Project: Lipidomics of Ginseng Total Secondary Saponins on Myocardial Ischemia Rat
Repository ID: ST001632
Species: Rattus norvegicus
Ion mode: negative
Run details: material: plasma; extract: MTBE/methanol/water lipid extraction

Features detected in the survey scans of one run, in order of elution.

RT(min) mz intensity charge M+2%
13.26 857.128 3.6e3 3 -
13.26 857.211 3.0e3 - -
13.26 856.540 3.0e3 - -
13.28 928.673 9.8e3 - -
13.28 915.617 7.5e3 - -
13.28 857.969 7.4e3 2 -
13.28 857.457 6.6e3 3 -
13.28 967.635 6.4e3 1 -
13.28 858.077 5.6e3 3 -
13.28 857.228 5.4e3 1 -
13.28 725.511 4.5e3 - -
13.28 857.085 4.0e3 3 -
13.29 953.175 5.4e3 - -
13.29 858.941 3.6e3 3 -
13.31 968.225 1.2e4 - -
13.31 638.573 1.1e4 - -
13.31 889.618 9.6e3 - -
13.31 950.674 5.0e3 2 -
13.31 964.676 4.5e3 - -
13.33 943.658 8.1e3 - -
13.33 769.624 6.9e3 - -
13.33 922.660 6.6e3 - -
13.33 886.696 2.9e3 - -
13.33 925.609 2.7e3 - -
13.34 896.645 9.5e3 - -
13.34 829.558 2.9e3 - -
13.36 983.625 5.6e3 - -
13.36 871.663 5.5e3 - -
13.36 928.686 5.1e3 - -
13.36 922.579 4.3e3 - -
13.36 849.668 3.9e3 - -
13.38 875.599 5.2e3 1 -
13.38 850.666 3.8e3 - -
13.39 922.692 1.2e4 1 -
13.41 861.662 1.1e4 - -
13.41 435.845 8.8e3 2 -
13.41 888.683 8.2e3 1 -
13.41 971.623 6.5e3 - -
13.41 857.629 5.0e3 - -
13.41 867.672 2.9e3 - -
13.41 846.831 2.5e3 - -
13.41 845.096 1.8e3 3 -
13.43 456.832 7.0e3 - -
13.43 879.596 6.0e3 - -
13.43 997.624 5.5e3 - -
13.43 785.655 5.1e3 - -
13.43 791.491 4.8e3 - -
13.43 846.796 4.6e3 - -
13.43 845.362 3.8e3 2 -
13.43 846.812 3.5e3 - -
13.43 852.578 3.5e3 - -
13.43 845.413 3.4e3 2 -
13.43 845.421 3.3e3 2 -
13.43 845.935 3.3e3 - -
13.43 846.582 3.3e3 - -
13.43 945.689 2.8e3 - -
13.43 845.289 2.6e3 - -
13.43 846.877 2.4e3 - -
13.43 845.319 2.3e3 - -
13.43 845.302 2.1e3 - -
13.44 845.387 4.0e3 2 -
13.44 845.885 3.9e3 - -
13.44 889.702 3.9e3 - -
13.44 845.351 3.7e3 2 -
13.44 846.805 3.6e3 - -
13.44 846.787 3.5e3 - -
13.44 904.575 3.5e3 - -
13.44 897.637 3.4e3 - -
13.44 846.822 3.3e3 - -
13.44 833.620 3.1e3 - -
13.44 845.404 2.8e3 2 -
13.44 845.983 2.7e3 - -
13.44 845.178 2.3e3 3 -
13.46 952.674 6.2e3 - -
13.46 729.412 4.7e3 - -
13.46 910.703 3.1e3 - -
13.46 805.580 2.1e3 - -
13.48 898.692 7.1e3 1 -
13.48 1049.640 5.3e3 - -
13.48 652.589 4.8e3 - -
13.48 744.423 4.5e3 - -
13.48 972.627 4.0e3 - -
13.48 947.645 2.5e3 - -
13.48 568.363 2.0e3 - -
13.49 910.661 1.1e4 - -
13.49 920.626 6.3e3 - -
13.49 832.645 5.3e3 - -
13.49 863.654 4.6e3 - -
13.49 898.579 3.2e3 - -
13.51 716.475 7.8e3 - -
13.51 939.643 4.8e3 - -
13.51 747.567 4.7e3 - -
13.51 855.661 4.3e3 - -
13.53 756.593 1.1e4 1 -
13.53 828.555 6.6e3 1 -
13.55 847.696 1.2e4 - -
13.55 891.718 5.0e3 - -
13.57 953.694 9.5e3 1 -
13.57 940.704 8.5e3 1 -
13.57 966.692 6.8e3 - -
13.58 872.682 8.3e3 - -
13.58 903.717 5.2e3 - -
13.58 860.876 5.1e3 - -
13.58 875.677 4.9e3 - -
13.58 860.338 4.1e3 2 -
13.58 859.207 3.9e3 1 -
13.58 860.077 3.6e3 - -
13.58 859.239 2.8e3 - -
13.60 463.839 1.1e4 2 -
13.60 919.646 7.9e3 - -
13.60 859.917 6.1e3 2 -
13.60 600.390 6.0e3 - -
13.60 859.991 5.9e3 2 -
13.60 859.934 5.9e3 2 -
13.60 859.963 5.5e3 2 -
13.60 859.980 5.4e3 2 -
13.60 859.016 5.3e3 3 -
13.60 860.022 4.8e3 3 -
13.60 859.393 4.7e3 2 -
13.60 860.241 4.5e3 3 -
13.60 860.041 4.5e3 2 -
13.60 860.094 4.4e3 3 -
13.60 860.903 4.4e3 2 -
13.60 859.277 4.4e3 - -
13.60 858.988 4.4e3 3 -
13.60 861.068 3.9e3 3 -
13.60 859.291 3.9e3 - -
13.60 860.131 3.7e3 3 -
13.60 860.050 3.6e3 3 -
13.60 859.256 3.6e3 1 75
13.60 859.225 3.5e3 1 -
13.60 860.982 2.9e3 - -
13.60 859.122 2.7e3 3 -
13.61 860.617 9.1e3 1 -
13.61 860.795 8.5e3 - -
13.61 860.822 7.2e3 - -
13.61 859.416 6.3e3 2 -
13.61 762.515 5.3e3 - -
13.61 859.317 5.3e3 1 -
13.61 859.370 4.5e3 1 -
13.61 860.059 4.2e3 3 -
13.61 859.382 4.1e3 - -
13.61 859.191 3.5e3 3 -
13.61 859.156 3.5e3 3 -
13.61 860.105 3.4e3 3 -
13.61 858.760 3.3e3 2 -
13.61 861.112 3.3e3 - -
13.61 859.136 3.2e3 3 -
13.61 861.029 3.2e3 3 -
13.61 849.618 3.0e3 - -
13.61 860.317 3.0e3 - -
13.61 859.059 2.7e3 3 -
13.61 858.921 2.4e3 3 -
13.63 799.670 9.2e3 - -
13.63 859.907 6.0e3 1 -
13.63 860.282 5.4e3 3 -
13.63 860.526 5.3e3 3 -
13.63 859.433 5.2e3 2 -
13.63 860.008 5.0e3 2 -
13.63 876.659 4.9e3 - -
13.63 859.111 4.8e3 3 -
13.63 986.642 4.5e3 - -
13.63 861.049 4.5e3 2 -
13.63 859.345 4.3e3 - -
13.63 860.936 4.3e3 - -
13.63 860.032 4.0e3 3 -
13.63 861.001 4.0e3 2 -
13.63 859.303 3.9e3 1 78
13.63 860.085 3.6e3 3 -
13.63 861.086 3.2e3 2 -
13.63 860.112 3.0e3 3 -
13.63 861.098 2.8e3 2 -
13.63 859.170 2.7e3 - -
13.63 927.717 2.7e3 - -
13.63 429.835 2.6e3 - -
13.65 945.675 1.0e4 - -
13.65 853.668 5.0e3 - -
13.65 859.457 4.2e3 2 -
13.65 860.894 4.0e3 2 -
13.65 1025.161 3.9e3 - -
13.65 429.856 3.8e3 - -
13.65 860.971 3.2e3 - -
13.65 861.189 2.6e3 - -
13.65 861.157 2.4e3 - -
13.66 734.592 1.0e4 - -
13.66 728.643 8.5e3 - -
13.66 656.576 6.7e3 - -
13.66 1027.222 5.7e3 1 -
13.66 1011.640 4.9e3 - -
13.68 846.661 9.5e3 1 -
13.68 985.639 8.8e3 - -
13.68 934.643 5.5e3 - -
13.68 1027.154 3.8e3 - -
13.68 1026.359 2.5e3 - -
13.69 1064.265 1.1e4 1 72
13.69 1093.243 1.0e4 - -
13.69 771.640 8.2e3 - -
13.69 1095.242 7.1e3 - -
13.69 1026.186 6.5e3 - -
13.69 1016.227 6.2e3 - -
13.69 1015.225 5.1e3 - -
13.69 907.622 5.0e3 - -
13.69 1028.184 4.8e3 - -
13.69 914.649 3.3e3 - -
13.69 1026.307 2.7e3 1 -
13.71 873.681 8.4e3 - -
13.71 1017.224 6.6e3 - -
13.73 694.636 7.6e3 - -
13.73 872.679 1.4e3 - -
13.75 860.648 3.0e3 - -
13.75 836.657 2.0e3 - -
13.75 913.663 1.2e3 - -
13.76 912.719 1.1e4 1 -
13.76 957.669 8.8e3 1 -
13.76 858.680 7.9e3 - -
13.76 984.745 7.3e3 1 -
13.76 436.859 7.0e3 2 -
13.76 668.620 6.8e3 1 -
13.76 958.688 6.6e3 1 -
13.76 1010.760 4.8e3 1 -
13.76 1077.672 4.3e3 - -
13.76 1025.656 3.0e3 - -
13.76 470.847 2.5e3 - -
13.76 873.916 1.8e3 - -
13.76 873.495 1.7e3 3 -
13.78 729.637 9.8e3 1 -
13.78 999.655 7.1e3 1 -
13.78 751.658 6.6e3 - -
13.78 948.657 4.3e3 - -
13.78 921.638 3.3e3 - -
13.78 666.641 3.1e3 - -
13.78 568.363 2.2e3 - -
13.78 717.478 2.1e3 - -
13.78 873.391 1.1e3 - -
13.80 780.635 1.2e4 1 -
13.80 702.618 9.1e3 1 43
13.80 738.662 8.0e3 1 -
13.80 742.501 4.1e3 - -
13.80 902.731 4.0e3 - -
13.80 1026.675 3.2e3 - -
13.80 832.611 2.8e3 - -
13.80 901.711 1.4e3 - -
13.82 723.626 2.7e3 - -
13.82 724.647 2.1e3 - -
13.84 938.693 5.4e3 - -
13.84 966.719 5.3e3 1 -
13.84 710.632 3.8e3 - -
13.84 745.428 2.5e3 - -
13.85 828.556 9.3e3 1 -
13.85 890.682 5.7e3 1 -
13.85 874.682 3.9e3 - -
13.85 898.581 3.0e3 - -
13.87 916.703 1.1e4 1 17
13.87 965.197 3.4e3 1 -
13.87 966.663 1.8e3 - -
13.87 802.541 1.5e3 - -
13.89 784.623 3.3e3 - -
13.89 844.564 2.1e3 - -
13.89 871.583 1.7e3 - -
13.89 1011.206 1.2e3 - -
13.91 922.582 4.4e3 - -
13.91 925.664 2.7e3 - -
13.91 805.410 1.8e3 - -
13.93 682.636 7.2e3 1 -
13.93 786.640 5.6e3 - -
13.93 943.725 2.1e3 - -
13.93 832.665 1.7e3 - -
13.93 832.597 1.2e3 - -
13.95 986.761 1.2e4 1 23
13.95 716.633 3.7e3 - -
13.95 743.653 3.3e3 - -
13.96 794.651 6.4e3 - -
13.96 837.569 1.7e3 - -
13.96 830.564 1.6e3 - -
13.96 905.579 1.4e3 - -
13.96 778.562 1.2e3 - -
13.98 831.597 9.0e3 - -
13.98 877.697 6.4e3 1 -
13.98 904.716 4.6e3 1 -
13.98 788.639 2.9e3 - -
13.98 721.636 1.5e3 - -
14.00 955.712 1.1e4 1 18
14.00 778.598 7.6e3 - -
14.00 648.631 6.6e3 1 -
14.00 820.583 5.0e3 - -
14.00 776.544 4.9e3 - -
14.00 710.622 4.1e3 - -
14.00 695.665 3.5e3 - -
14.00 694.967 1.0e3 - -
14.00 695.825 8.1e2 - -
14.02 707.614 1.1e4 1 -
14.02 830.612 1.0e4 1 -
14.02 942.815 7.2e3 1 -
14.02 744.424 5.8e3 - -
14.02 769.585 4.6e3 - -
14.02 738.663 4.5e3 - -
14.02 779.614 4.4e3 1 -
14.02 737.642 2.7e3 - -
14.02 505.333 2.4e3 - -
14.02 945.684 2.1e3 - -
14.02 736.482 1.6e3 - -
14.02 694.320 1.6e3 2 -
14.04 884.722 5.9e3 1 -
14.04 747.567 4.2e3 1 -
14.04 742.566 3.6e3 - -
14.04 829.581 1.7e3 - -
14.05 1012.777 8.2e3 1 -
14.05 804.565 2.2e3 - -
14.05 923.585 2.0e3 - -
14.05 762.603 1.2e3 - -
14.07 870.550 3.9e3 - -
14.07 725.510 3.8e3 - -
14.07 745.485 9.9e2 - -
14.09 879.597 3.9e3 - -
14.11 805.581 3.3e3 - -
14.11 820.567 1.8e3 - -
14.11 832.612 1.8e3 - -
14.11 764.641 1.3e3 - -
14.11 887.555 1.1e3 - -
14.13 1090.246 7.9e3 1 85
14.13 1138.286 7.8e3 1 89
14.13 1089.246 6.0e3 - -
14.13 549.637 4.5e3 2 -
14.13 1025.166 2.6e3 1 -
14.13 1101.338 1.8e3 - -
14.13 1101.191 1.7e3 - -
14.13 1100.356 1.4e3 - -
14.16 740.678 1.2e4 1 -
14.16 666.642 2.7e3 - -
14.16 1101.366 1.9e3 - -
14.16 730.649 1.7e3 - -
14.18 747.663 5.6e3 - -
14.18 940.648 2.9e3 - -
14.18 766.695 2.6e3 - -
14.18 844.628 2.3e3 - -
14.18 601.394 1.3e3 - -
14.20 965.199 1.1e4 1 64
14.20 738.663 1.8e3 - -
14.22 804.579 5.6e3 - -
14.22 708.636 2.7e3 - -
14.22 918.718 2.1e3 - -
14.22 832.598 1.8e3 - -
14.27 1012.728 5.1e3 1 -
14.27 985.708 1.8e3 - -
14.29 792.495 1.5e3 - -
14.31 939.644 3.8e3 - -
14.31 792.534 1.7e3 - -
14.33 1014.793 5.0e3 1 -
14.33 904.576 3.2e3 - -
14.33 710.667 2.4e3 - -
14.33 748.569 2.3e3 - -
14.33 610.419 1.9e3 - -
14.35 844.565 2.8e3 - -
14.36 828.580 2.3e3 - -
14.36 836.566 2.1e3 - -
14.36 871.553 2.0e3 - -
14.38 680.657 4.4e3 - -
14.38 754.694 2.3e3 - -
14.38 833.612 1.8e3 - -
14.40 964.776 3.2e3 - -
14.40 739.658 3.0e3 - -
14.40 830.566 1.8e3 - -
14.44 712.639 3.4e3 1 -
14.46 895.553 2.8e3 - -
14.47 845.568 1.9e3 - -
14.47 859.716 1.1e3 - -
14.49 988.728 7.9e3 1 -
14.49 961.709 3.6e3 1 -
14.51 971.737 2.6e3 - -
14.51 871.553 1.7e3 - -
14.55 899.583 1.8e3 - -
14.56 894.549 3.8e3 - -
14.56 540.331 1.7e3 - -
14.56 792.494 1.6e3 - -
14.60 844.742 2.8e3 - -
14.60 819.552 1.7e3 - -
14.60 938.537 1.6e3 - -
14.62 985.799 6.5e3 1 -
14.62 1014.744 4.3e3 1 -
14.64 1174.253 1.2e4 1 56
14.64 1173.251 9.5e3 - -
14.64 1165.263 5.0e3 - -
14.64 1190.285 4.2e3 1 87
14.64 1163.265 4.2e3 1 -
14.64 844.565 2.6e3 - -
14.66 858.711 2.7e3 - -
14.67 1016.809 5.2e3 1 -
14.67 1011.814 2.6e3 - -
14.67 871.583 1.6e3 - -
14.71 1173.346 8.5e2 - -
14.73 851.565 4.2e3 - -
14.73 940.648 1.6e3 - -
14.73 820.566 1.0e3 - -
14.75 832.597 1.6e3 - -
14.77 905.580 2.6e3 - -
14.77 745.427 2.5e3 - -
14.77 846.679 1.4e3 - -
14.78 964.727 8.7e3 1 -
14.78 937.708 5.0e3 1 -
14.78 828.579 2.2e3 - -
